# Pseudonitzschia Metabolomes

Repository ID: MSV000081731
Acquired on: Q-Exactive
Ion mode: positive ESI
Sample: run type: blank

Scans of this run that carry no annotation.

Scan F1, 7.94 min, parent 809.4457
{"peak_list": {"168.9547": 0.009, "182.9709": 0.015, "198.9660": 0.021, "228.9753": 0.015, "270.9858": 0.109, "273.1788": 0.035, "286.9821": 0.009, "288.9967": 0.025, "299.1959": 0.042, "329.0277": 0.173, "555.2218": 0.363, "581.2378": 0.211, "809.4470": 1.000}}

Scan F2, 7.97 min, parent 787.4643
{"peak_list": {"285.2415": 0.027, "325.2349": 0.065, "351.2516": 0.115, "551.2527": 0.039, "561.4496": 1.000, "577.2662": 0.056, "787.4634": 0.105}}

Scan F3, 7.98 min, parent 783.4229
{"peak_list": {"89.0422": 0.037, "91.0379": 0.013, "125.0002": 0.041, "187.0194": 0.050, "189.0140": 0.013, "195.0024": 0.012, "270.9860": 0.124, "273.1804": 0.068, "285.2434": 0.042, "286.2455": 0.039, "288.9974": 0.041, "311.2588": 0.029, "312.2612": 0.016, "329.0279": 0.139, "522.4613": 0.038, "555.2218": 0.538, "557.4160": 0.013, "783.4310": 1.000}}

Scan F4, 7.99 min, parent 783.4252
{"peak_list": {"89.0420": 0.047, "125.0001": 0.053, "187.0191": 0.057, "189.0148": 0.012, "195.0032": 0.017, "198.9648": 0.015, "270.9857": 0.115, "273.1791": 0.077, "285.2412": 0.055, "286.2465": 0.029, "311.2584": 0.013, "312.2620": 0.034, "329.0276": 0.142, "453.2831": 0.013, "522.4635": 0.039, "555.2217": 0.569, "557.4171": 0.013, "783.4307": 1.000}}

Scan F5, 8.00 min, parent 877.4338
{"peak_list": {"270.9851": 0.092, "299.1938": 0.043, "329.0280": 0.121, "555.2216": 0.297, "581.2395": 0.194, "809.4467": 1.000}}

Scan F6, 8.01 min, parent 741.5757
{"peak_list": {"83.0859": 0.020, "97.1011": 0.017, "123.0531": 0.039, "139.0155": 0.110, "151.0481": 0.020, "152.0323": 0.036, "195.0030": 0.431, "196.1579": 0.019, "201.0349": 0.042, "290.8042": 0.021, "442.2939": 0.022, "459.3199": 0.163, "485.4290": 0.019, "515.4315": 0.018, "534.1606": 0.020, "541.4277": 0.027, "547.4761": 0.029, "559.7814": 0.020, "613.5143": 0.023, "721.0698": 0.020, "724.5499": 0.035, "741.5768": 1.000}}

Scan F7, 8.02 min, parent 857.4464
{"peak_list": {"168.9532": 0.014, "171.8846": 0.014, "188.7948": 0.015, "195.0032": 0.032, "198.9659": 0.024, "270.9863": 0.098, "273.1807": 0.027, "288.9966": 0.029, "329.0278": 0.230, "347.1971": 0.060, "397.9097": 0.013, "443.0121": 0.014, "536.7505": 0.016, "555.2222": 0.438, "629.2383": 0.153, "685.4243": 0.025, "857.4470": 1.000}}

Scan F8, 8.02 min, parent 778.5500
{"peak_list": {"86.0965": 0.115, "89.0421": 0.058, "125.0000": 0.111, "184.0736": 1.000, "187.0194": 0.059, "778.5574": 0.080}}

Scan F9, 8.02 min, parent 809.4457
{"peak_list": {"182.9701": 0.012, "198.9639": 0.025, "270.9859": 0.123, "273.1805": 0.031, "286.9816": 0.015, "288.9969": 0.032, "299.1961": 0.045, "329.0277": 0.163, "555.2217": 0.320, "581.2378": 0.202, "809.4467": 1.000}}

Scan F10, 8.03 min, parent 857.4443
{"peak_list": {"82.0752": 0.011, "181.9696": 0.012, "195.0032": 0.020, "198.9653": 0.023, "270.9861": 0.129, "273.1812": 0.024, "286.9820": 0.015, "288.9971": 0.016, "323.0048": 0.012, "329.0277": 0.215, "347.1978": 0.064, "555.2216": 0.478, "629.2371": 0.171, "649.4449": 0.028, "685.4208": 0.017, "800.7624": 0.014, "857.4467": 1.000}}

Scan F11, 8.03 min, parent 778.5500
{"peak_list": {"86.0966": 0.127, "89.0421": 0.064, "125.0000": 0.112, "184.0736": 1.000, "187.0188": 0.055, "778.5562": 0.053}}

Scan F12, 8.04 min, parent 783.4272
{"peak_list": {"89.0421": 0.080, "125.0000": 0.085, "187.0191": 0.082, "189.0142": 0.035, "195.0032": 0.031, "198.9646": 0.019, "270.9855": 0.100, "273.1802": 0.072, "288.9970": 0.024, "329.0276": 0.145, "522.4584": 0.017, "555.2220": 0.554, "783.4310": 1.000}}

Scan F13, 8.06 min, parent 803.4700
{"peak_list": {"89.0421": 1.000, "146.9820": 0.109, "617.4553": 0.113, "741.4475": 0.022}}

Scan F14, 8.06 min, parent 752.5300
{"peak_list": {"86.0966": 0.365, "89.0421": 0.231, "95.0856": 0.033, "125.0003": 0.087, "146.9819": 0.280, "184.0736": 1.000, "547.4731": 0.045, "566.4250": 0.028, "569.4568": 0.150, "693.4473": 0.093, "752.5311": 0.133}}

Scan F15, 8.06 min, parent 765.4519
{"peak_list": {"81.0701": 0.034, "89.0421": 0.034, "95.0855": 0.042, "160.9977": 1.000, "198.9743": 0.065, "451.2221": 0.022, "565.4231": 0.211, "703.4317": 0.182, "765.4449": 0.042}}

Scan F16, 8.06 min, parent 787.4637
{"peak_list": {"89.0421": 0.080, "158.9645": 0.042, "195.0032": 0.101, "198.9745": 0.031, "226.9516": 0.073, "285.2419": 0.030, "325.2343": 0.073, "351.2513": 0.105, "551.2490": 0.029, "561.4497": 1.000, "577.2648": 0.060}}

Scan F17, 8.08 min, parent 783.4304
{"peak_list": {"89.0420": 0.071, "91.0378": 0.021, "124.9999": 0.078, "182.9704": 0.010, "184.0739": 0.015, "187.0190": 0.063, "188.0224": 0.013, "189.0141": 0.026, "195.0032": 0.016, "270.9858": 0.106, "273.1802": 0.051, "286.9802": 0.018, "288.9966": 0.024, "329.0276": 0.147, "453.2847": 0.014, "555.2219": 0.496, "557.4141": 0.024, "783.4309": 1.000}}

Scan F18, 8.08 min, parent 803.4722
{"peak_list": {"81.0700": 0.037, "89.0421": 1.000, "95.0855": 0.028, "125.0003": 0.039, "143.0021": 0.032, "146.9819": 0.105, "161.0124": 0.041, "184.0739": 0.058, "201.0072": 0.050, "264.9688": 0.057, "282.9794": 0.162, "283.0180": 0.040, "285.2426": 0.053, "300.9890": 0.085, "311.1885": 0.028, "311.2581": 0.035, "549.2038": 0.149, "555.2196": 0.033, "575.2197": 0.089, "617.4538": 0.144}}

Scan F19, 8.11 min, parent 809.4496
{"peak_list": {"89.0421": 0.071, "118.8353": 0.045, "124.9997": 0.059, "133.0999": 0.035, "184.0740": 0.043, "187.0190": 0.034, "270.1777": 0.038, "270.9848": 0.064, "329.0285": 0.153, "382.4441": 0.036, "555.2203": 0.427, "581.2367": 0.078, "809.4459": 1.000}}

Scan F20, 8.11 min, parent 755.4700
{"peak_list": {"80.0560": 0.025, "89.0421": 0.696, "93.8602": 0.023, "112.1139": 0.023, "124.9999": 0.643, "135.1179": 0.025, "139.0157": 0.029, "183.1487": 0.026, "184.0742": 0.030, "187.0190": 1.000, "237.0342": 0.029, "310.8059": 0.029, "569.4669": 0.031, "681.6398": 0.030}}

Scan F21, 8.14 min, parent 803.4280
{"peak_list": {"89.0420": 0.352, "143.0021": 0.066, "144.9810": 0.057, "161.0131": 0.089, "162.9918": 0.055, "182.9966": 0.056, "198.9587": 0.066, "201.0070": 0.199, "240.9690": 0.079, "264.9698": 0.224, "266.8357": 0.055, "282.9789": 0.602, "285.2425": 0.103, "300.9900": 0.232, "311.1888": 0.203, "311.2579": 0.071, "316.2292": 0.052, "549.2050": 0.515, "567.2130": 0.072, "575.2208": 0.312, "593.2311": 0.054, "803.4309": 1.000}}
